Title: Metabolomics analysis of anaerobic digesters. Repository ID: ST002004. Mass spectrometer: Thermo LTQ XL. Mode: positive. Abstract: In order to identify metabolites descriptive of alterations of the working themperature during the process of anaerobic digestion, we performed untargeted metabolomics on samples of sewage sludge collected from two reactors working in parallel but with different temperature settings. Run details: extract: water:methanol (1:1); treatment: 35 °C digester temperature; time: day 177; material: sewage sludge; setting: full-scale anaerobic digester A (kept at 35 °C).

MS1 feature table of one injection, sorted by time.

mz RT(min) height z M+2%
82.026 12.65 1.6e4 - -
308.088 12.65 1.1e4 - -
277.062 12.65 9.1e3 - -
449.216 12.67 2.5e4 - -
414.321 12.67 1.1e4 - -
286.254 12.67 8.0e3 - -
176.139 12.68 3.5e4 - -
174.895 12.68 2.4e4 - -
136.940 12.70 3.9e5 - -
326.067 12.70 6.4e4 - -
286.121 12.70 3.4e4 1 -
180.903 12.70 2.0e4 - -
601.190 12.70 1.8e4 - -
98.919 12.70 1.5e4 - -
114.893 12.70 7.3e3 - -
286.108 12.71 3.9e4 - -
212.086 12.71 3.2e4 - -
164.049 12.71 8.1e3 - -
142.947 12.73 4.6e4 - -
243.287 12.73 9.5e3 - -
273.167 12.73 9.2e3 - -
165.109 12.74 8.5e4 - -
158.921 12.74 6.6e4 - -
123.091 12.75 3.2e5 - -
104.107 12.77 2.6e4 - -
428.055 12.77 1.3e4 - -
384.025 12.77 1.1e4 - -
261.131 12.78 9.2e3 - -
444.029 12.78 8.5e3 - -
240.015 12.80 9.9e3 - -
98.975 12.81 9.6e3 - -
288.202 12.81 8.7e3 - -
288.119 12.83 1.5e4 - -
508.332 12.83 1.1e4 - -
60.045 12.83 9.9e3 - -
366.054 12.83 9.0e3 - -
325.072 12.84 7.2e4 - -
324.061 12.84 1.1e4 - -
261.088 12.84 7.6e3 - -
326.067 12.86 5.0e4 - -
364.091 12.86 2.8e4 - -
546.399 12.86 1.5e4 - -
269.101 12.86 1.4e4 - -
151.096 12.86 9.4e3 - -
83.060 12.86 9.2e3 - -
193.143 12.86 8.8e3 - -
118.086 12.87 4.8e4 - -
146.093 12.87 1.4e4 - -
325.050 12.87 1.3e4 - -
286.107 12.90 3.3e4 - -
82.026 12.90 2.2e4 - -
164.102 12.90 1.6e4 - -
286.098 12.90 1.4e4 - -
286.100 12.90 1.2e4 - -
286.093 12.90 8.8e3 - -
59.059 12.92 1.9e4 - -
274.274 12.92 1.3e4 - -
420.280 12.92 9.8e3 - -
306.264 12.92 9.0e3 - -
104.107 12.93 2.6e4 - -
324.076 12.93 1.2e4 - -
310.099 12.93 1.1e4 - -
168.123 12.96 7.5e3 - -
326.067 12.98 5.3e4 - -
158.985 12.98 7.9e3 - -
286.106 12.99 2.7e4 - -
459.136 12.99 1.0e4 - -
270.094 12.99 9.6e3 - -
325.073 13.01 7.5e4 - -
217.104 13.01 1.2e4 - -
261.131 13.01 1.2e4 - -
207.159 13.01 9.8e3 - -
242.087 13.02 1.8e4 - -
96.922 13.04 2.6e4 - -
117.113 13.04 1.6e4 - -
594.203 13.04 1.1e4 - -
183.047 13.04 8.8e3 - -
321.131 13.04 8.1e3 - -
165.109 13.05 1.1e5 - -
151.096 13.05 9.3e3 - -
98.919 13.07 1.3e4 - -
240.015 13.07 1.1e4 - -
218.934 13.07 9.3e3 - -
285.973 13.07 7.9e3 - -
165.113 13.08 1.4e5 - -
463.302 13.08 3.2e4 - -
288.117 13.08 1.6e4 - -
345.170 13.08 1.6e4 - -
595.381 13.08 1.0e4 - -
466.623 13.08 9.2e3 - -
101.071 13.10 4.7e4 - -
391.284 13.10 1.5e4 - -
344.984 13.10 8.6e3 - -
286.121 13.11 3.1e4 - -
60.045 13.11 1.3e4 - -
324.078 13.11 1.2e4 - -
324.063 13.11 1.2e4 - -
300.946 13.11 9.1e3 - -
268.098 13.13 2.9e4 - -
59.073 13.13 7.9e3 - -
366.054 13.13 7.5e3 - -
59.061 13.14 2.1e4 - -
179.035 13.14 8.5e3 - -
123.091 13.16 3.3e5 - -
326.068 13.16 4.4e4 - -
286.121 13.16 3.0e4 - -
114.091 13.16 9.7e3 - -
444.028 13.16 9.0e3 - -
267.967 13.16 7.9e3 - -
192.141 13.18 8.9e4 1 -
243.287 13.18 1.2e4 - -
199.180 13.18 1.1e4 - -
168.123 13.18 9.9e3 - -
240.015 13.18 9.7e3 - -
114.892 13.18 9.3e3 - -
234.917 13.18 7.3e3 - -
165.109 13.20 1.2e5 - -
80.947 13.20 8.6e3 - -
305.157 13.20 8.5e3 - -
117.113 13.21 1.5e4 - -
109.076 13.21 8.0e3 - -
118.086 13.23 4.0e4 - -
146.099 13.23 1.2e4 - -
464.306 13.23 9.5e3 - -
123.091 13.24 3.6e5 - -
178.125 13.24 5.2e4 - -
325.073 13.26 6.5e4 - -
164.106 13.26 4.0e4 - -
82.026 13.26 1.4e4 - -
98.000 13.26 1.1e4 - -
508.331 13.26 1.0e4 - -
234.907 13.26 8.9e3 - -
214.083 13.26 8.3e3 - -
449.217 13.27 1.9e4 - -
114.091 13.27 1.7e4 - -
286.099 13.27 1.3e4 - -
158.984 13.27 8.7e3 - -
344.985 13.27 8.5e3 - -
121.969 13.27 7.3e3 - -
124.095 13.29 1.6e4 - -
165.109 13.30 1.6e5 - -
507.328 13.30 3.4e4 - -
286.108 13.30 3.0e4 - -
330.078 13.30 1.1e4 - -
590.425 13.30 9.7e3 - -
77.071 13.32 2.1e4 - -
288.117 13.32 2.1e4 - -
267.172 13.32 7.9e3 - -
180.987 13.33 1.7e4 - -
182.032 13.33 8.3e3 - -
243.287 13.35 1.1e4 - -
286.128 13.35 1.1e4 - -
165.116 13.35 8.0e3 - -
98.975 13.36 1.1e4 - -
144.982 13.36 9.5e3 - -
114.893 13.36 9.0e3 - -
311.095 13.38 1.8e4 - -
261.131 13.38 1.1e4 - -
166.115 13.38 7.9e3 - -
224.128 13.38 7.5e3 - -
274.274 13.39 1.1e4 - -
164.099 13.39 9.6e3 - -
98.000 13.39 9.1e3 - -
123.091 13.41 3.9e5 - -
164.106 13.41 4.7e4 - -
59.061 13.41 3.5e4 - -
268.097 13.41 3.2e4 - -
96.922 13.41 1.7e4 - -
436.254 13.41 9.2e3 - -
192.141 13.42 9.7e4 - -
60.063 13.42 3.0e4 - -
104.107 13.42 2.0e4 - -
199.180 13.42 8.0e3 - -
88.075 13.45 9.0e4 - -
79.991 13.45 1.5e4 - -
207.159 13.45 9.4e3 - -
146.095 13.48 2.2e4 - -
611.354 13.48 2.1e4 - -
77.071 13.48 2.1e4 - -
193.143 13.50 1.1e4 - -
365.157 13.50 8.3e3 - -
75.099 13.50 7.8e3 - -
118.086 13.51 3.9e4 - -
164.115 13.51 3.1e4 - -
286.083 13.53 7.7e3 - -
164.103 13.54 2.6e4 - -
98.975 13.54 1.1e4 - -
286.098 13.54 1.1e4 - -
153.090 13.54 1.0e4 - -
165.116 13.54 1.0e4 - -
104.992 13.56 2.1e5 - -
101.071 13.57 5.7e4 - -
112.896 13.57 2.2e4 - -
325.073 13.59 4.7e4 - -
268.099 13.59 2.3e4 - -
150.094 13.59 2.1e4 - -
269.100 13.59 1.1e4 - -
222.152 13.59 9.0e3 - -
112.895 13.60 2.6e4 - -
288.117 13.60 2.5e4 - -
